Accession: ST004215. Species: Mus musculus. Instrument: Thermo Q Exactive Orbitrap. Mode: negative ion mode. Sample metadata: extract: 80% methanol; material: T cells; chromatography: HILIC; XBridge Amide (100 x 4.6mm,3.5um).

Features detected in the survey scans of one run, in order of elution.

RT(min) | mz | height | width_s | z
7.39 | 156.9970 | 3.8e4 | 17 | -
7.39 | 119.0543 | 3.3e4 | 41 | -
7.39 | 157.1972 | 3.1e4 | 12 | -
7.39 | 132.8678 | 2.9e4 | 27 | -
7.39 | 183.0413 | 2.3e4 | 37 | -
7.42 | 249.1131 | 1.3e5 | 93 | -
7.42 | 271.0513 | 5.8e4 | 15 | -
7.42 | 208.9345 | 5.8e4 | 19 | -
7.42 | 129.0604 | 5.6e4 | 24 | -
7.42 | 211.1087 | 5.0e4 | 48 | -
7.42 | 123.0200 | 4.8e4 | 24 | -
7.42 | 143.0461 | 3.7e4 | 168 | -
7.42 | 209.0931 | 3.3e4 | 22 | -
7.42 | 207.0889 | 3.3e4 | 9 | -
7.42 | 218.0935 | 3.1e4 | 24 | -
7.42 | 111.0087 | 2.9e4 | 22 | -
7.44 | 129.0507 | 5.4e4 | 24 | -
7.44 | 107.0502 | 2.4e4 | 14 | -
7.47 | 192.9584 | 1.3e5 | 27 | -
7.47 | 269.0543 | 1.2e5 | 19 | -
7.47 | 176.9810 | 7.3e4 | 27 | -
7.47 | 185.0567 | 4.3e4 | 29 | -
7.47 | 194.9556 | 4.3e4 | 15 | -
7.47 | 228.1432 | 3.9e4 | 25 | -
7.47 | 156.9974 | 3.8e4 | 9 | -
7.47 | 237.0614 | 3.8e4 | 12 | -
7.47 | 129.0138 | 3.8e4 | 20 | -
7.47 | 184.0614 | 3.8e4 | 127 | -
7.47 | 184.0204 | 3.8e4 | 20 | -
7.47 | 175.0613 | 3.6e4 | 12 | -
7.47 | 163.0613 | 3.4e4 | 19 | -
7.47 | 180.0779 | 3.1e4 | 15 | -
7.47 | 125.0439 | 2.6e4 | 17 | -
7.47 | 219.0873 | 2.3e4 | 22 | -
7.50 | 134.9433 | 2.8e5 | 27 | -
7.50 | 70.9461 | 1.2e5 | 42 | -
7.50 | 212.0234 | 1.0e5 | 7 | -
7.50 | 215.0328 | 7.3e4 | 22 | -
7.50 | 201.0770 | 4.8e4 | 19 | -
7.50 | 156.9840 | 3.5e4 | 14 | -
7.50 | 169.0452 | 3.3e4 | 36 | -
7.50 | 175.0011 | 2.8e4 | 19 | -
7.50 | 253.1449 | 2.5e4 | 14 | -
7.53 | 159.0774 | 1.2e5 | 139 | -
7.53 | 186.1135 | 1.1e5 | 29 | -
7.53 | 77.0155 | 3.7e4 | 20 | -
7.53 | 152.9960 | 3.4e4 | 9 | -
7.53 | 180.0429 | 3.3e4 | 39 | -
7.56 | 120.0383 | 2.8e5 | 82 | -
7.56 | 176.0565 | 7.7e4 | 12 | -
7.56 | 228.0642 | 7.6e4 | 36 | -
7.56 | 91.0312 | 7.2e4 | 7 | -
7.56 | 116.0766 | 6.0e4 | 10 | -
7.56 | 212.0905 | 4.9e4 | 51 | -
7.56 | 119.0392 | 4.5e4 | 20 | -
7.56 | 130.1036 | 4.4e4 | 29 | -
7.56 | 136.0074 | 3.8e4 | 36 | -
7.56 | 202.0262 | 3.5e4 | 25 | -
7.56 | 100.0402 | 3.1e4 | 15 | -
7.56 | 131.0312 | 2.1e4 | 12 | -
7.59 | 130.0824 | 2.2e5 | 24 | -
7.59 | 154.0258 | 2.7e4 | 20 | -
7.61 | 137.0356 | 3.1e5 | 46 | -
7.61 | 129.0193 | 1.6e5 | 27 | -
7.61 | 254.9675 | 4.8e4 | 80 | -
7.61 | 174.9925 | 2.5e4 | 20 | -
7.61 | 138.0560 | 2.4e4 | 10 | -
7.64 | 88.9372 | 2.5e5 | 12 | -
7.64 | 129.9329 | 8.6e4 | 37 | -
7.64 | 217.0828 | 5.8e4 | 10 | -
7.64 | 96.0091 | 5.2e4 | 22 | -
7.64 | 119.0306 | 4.1e4 | 19 | -
7.64 | 126.9360 | 3.0e4 | 26 | -
7.64 | 101.0606 | 2.8e4 | 19 | -
7.67 | 201.1132 | 2.1e5 | 8 | -
7.67 | 201.1244 | 1.5e5 | 204 | -
7.67 | 77.0398 | 4.9e4 | 53 | -
7.67 | 223.1087 | 2.9e4 | 56 | -
7.70 | 89.0477 | 3.2e5 | 20 | -
7.70 | 110.9854 | 7.4e4 | 12 | -
7.70 | 181.0141 | 6.4e4 | 10 | -
7.70 | 126.0044 | 4.7e4 | 25 | -
7.70 | 204.0199 | 4.1e4 | 17 | -
7.70 | 130.0719 | 4.0e4 | 25 | -
7.70 | 119.0699 | 2.6e4 | 22 | -
7.70 | 152.0023 | 2.5e4 | 10 | -
7.73 | 217.0029 | 3.3e5 | 39 | -
7.73 | 201.0255 | 2.6e5 | 36 | -
7.73 | 144.0301 | 1.7e5 | 15 | -
7.73 | 248.9730 | 7.9e4 | 22 | -
7.73 | 203.0229 | 5.4e4 | 12 | -
7.73 | 156.9975 | 4.7e4 | 27 | -
7.73 | 90.0302 | 4.5e4 | 15 | -
7.73 | 157.0982 | 2.6e4 | 25 | -
7.73 | 129.0741 | 2.3e4 | 20 | -
7.76 | 211.0012 | 3.7e5 | 8 | -
7.76 | 89.0023 | 2.6e5 | 31 | -
7.76 | 128.0172 | 7.9e4 | 10 | -
7.76 | 128.0262 | 7.4e4 | 7 | -
7.76 | 126.0197 | 6.8e4 | 27 | -
7.76 | 173.0455 | 5.4e4 | 14 | -
7.76 | 128.0462 | 5.0e4 | 8 | -
7.76 | 261.1243 | 2.7e4 | 17 | -
7.78 | 226.0121 | 3.3e5 | 7 | -
7.78 | 295.0337 | 3.2e5 | 7 | -
7.78 | 201.9679 | 3.1e5 | 9 | -
7.78 | 185.9939 | 2.1e5 | 15 | -
7.78 | 210.0382 | 2.0e5 | 10 | -
7.78 | 157.0253 | 2.0e5 | 7 | -
7.78 | 279.0597 | 1.8e5 | 7 | -
7.78 | 127.0764 | 1.7e5 | 7 | -
7.78 | 203.9649 | 1.2e5 | 9 | -
7.78 | 218.0667 | 1.0e5 | 8 | -
7.78 | 99.0450 | 6.0e4 | 44 | -
7.78 | 116.0383 | 3.3e4 | 46 | -
7.78 | 184.0202 | 2.6e4 | 12 | -
7.81 | 88.9360 | 4.0e5 | 14 | -
7.81 | 127.8823 | 3.8e5 | 9 | -
7.81 | 164.9594 | 3.2e5 | 7 | -
7.81 | 130.2429 | 2.3e5 | 17 | -
7.81 | 89.0464 | 1.9e5 | 17 | -
7.81 | 203.0672 | 1.7e5 | 7 | -
7.81 | 129.9307 | 1.6e5 | 15 | -
7.81 | 128.0181 | 1.2e5 | 9 | -
7.81 | 128.0275 | 1.2e5 | 14 | -
7.81 | 128.0431 | 8.8e4 | 70 | -
7.81 | 171.1026 | 8.4e4 | 270 | -
7.81 | 149.0455 | 7.7e4 | 12 | -
7.81 | 116.0757 | 7.3e4 | 51 | -
7.81 | 157.0505 | 6.4e4 | 141 | -
7.81 | 280.1036 | 5.8e4 | 12 | -
7.81 | 187.9910 | 5.0e4 | 17 | -
7.81 | 127.7324 | 5.0e4 | 12 | -
7.81 | 189.0768 | 4.8e4 | 19 | -
7.81 | 119.1712 | 4.6e4 | 68 | -
7.81 | 187.0613 | 4.2e4 | 14 | -
7.81 | 128.9016 | 4.0e4 | 51 | -
7.81 | 169.9917 | 3.8e4 | 49 | -
7.81 | 131.2289 | 3.6e4 | 49 | -
7.81 | 115.9414 | 2.7e4 | 34 | -
7.81 | 129.0954 | 2.5e4 | 44 | -
7.81 | 82.0300 | 2.5e4 | 41 | -
7.81 | 226.0913 | 2.4e4 | 39 | -
7.84 | 243.0619 | 7.2e4 | 19 | -
7.84 | 185.1183 | 4.2e4 | 117 | -
7.84 | 131.0461 | 3.5e4 | 112 | -
7.84 | 60.0198 | 3.0e4 | 29 | -
7.84 | 78.9861 | 2.6e4 | 22 | -
7.84 | 90.0189 | 2.5e4 | 15 | -
7.84 | 240.1352 | 2.4e4 | 24 | -
7.84 | 182.0572 | 2.3e4 | 39 | -
7.84 | 214.1081 | 2.2e4 | 20 | -
7.87 | 89.1126 | 3.3e5 | 9 | -
7.87 | 89.0347 | 1.4e5 | 10 | -
7.87 | 127.9975 | 1.2e5 | 10 | -
7.87 | 130.1281 | 1.0e5 | 31 | -
7.87 | 187.0377 | 9.2e4 | 17 | -
7.87 | 130.1042 | 6.3e4 | 19 | -
7.87 | 130.0766 | 4.4e4 | 56 | -
7.87 | 211.0822 | 4.4e4 | 14 | -
7.87 | 189.0349 | 3.9e4 | 20 | -
7.87 | 115.0593 | 3.9e4 | 44 | -
7.87 | 101.0606 | 3.8e4 | 9 | -
7.87 | 116.1053 | 3.5e4 | 51 | -
7.87 | 198.1497 | 2.3e4 | 20 | -
7.90 | 129.0607 | 6.3e4 | 104 | -
7.90 | 146.0538 | 3.1e4 | 31 | -
7.90 | 175.0725 | 2.2e4 | 27 | -
7.93 | 167.0478 | 6.0e4 | 19 | -
7.93 | 152.0352 | 4.3e4 | 87 | -
7.93 | 90.0307 | 4.2e4 | 14 | -
7.93 | 349.1252 | 4.1e4 | 14 | -
7.93 | 224.0231 | 3.4e4 | 14 | -
7.93 | 118.0760 | 2.8e4 | 20 | -
7.95 | 202.1086 | 2.7e4 | 25 | -
7.95 | 199.1338 | 2.5e4 | 10 | -
7.98 | 136.0484 | 2.1e4 | 19 | -
8.04 | 89.0343 | 1.2e5 | 10 | -
8.04 | 126.0042 | 3.8e4 | 10 | -
8.04 | 258.0560 | 3.7e4 | 24 | -
8.04 | 169.0451 | 2.7e4 | 32 | -
8.07 | 256.0591 | 9.8e4 | 24 | -
8.07 | 185.0568 | 4.4e4 | 51 | -
8.07 | 132.9540 | 3.2e4 | 24 | -
8.07 | 144.0414 | 3.1e4 | 44 | -
8.07 | 161.0356 | 3.0e4 | 10 | -
8.07 | 128.0547 | 2.5e4 | 10 | -
8.07 | 143.1076 | 2.4e4 | 20 | -
8.07 | 174.0772 | 2.2e4 | 20 | -
8.10 | 89.0153 | 1.3e5 | 22 | -
8.10 | 116.0673 | 7.9e4 | 56 | -
8.10 | 243.0984 | 3.9e4 | 92 | -
8.10 | 152.0481 | 3.7e4 | 19 | -
8.10 | 131.0662 | 3.2e4 | 31 | -
8.10 | 137.9964 | 2.9e4 | 51 | -
8.10 | 170.0822 | 2.8e4 | 22 | -
8.10 | 166.0509 | 2.7e4 | 60 | -
8.10 | 108.0455 | 2.7e4 | 34 | -
8.10 | 132.8678 | 2.6e4 | 17 | -
8.10 | 154.0256 | 2.3e4 | 14 | -
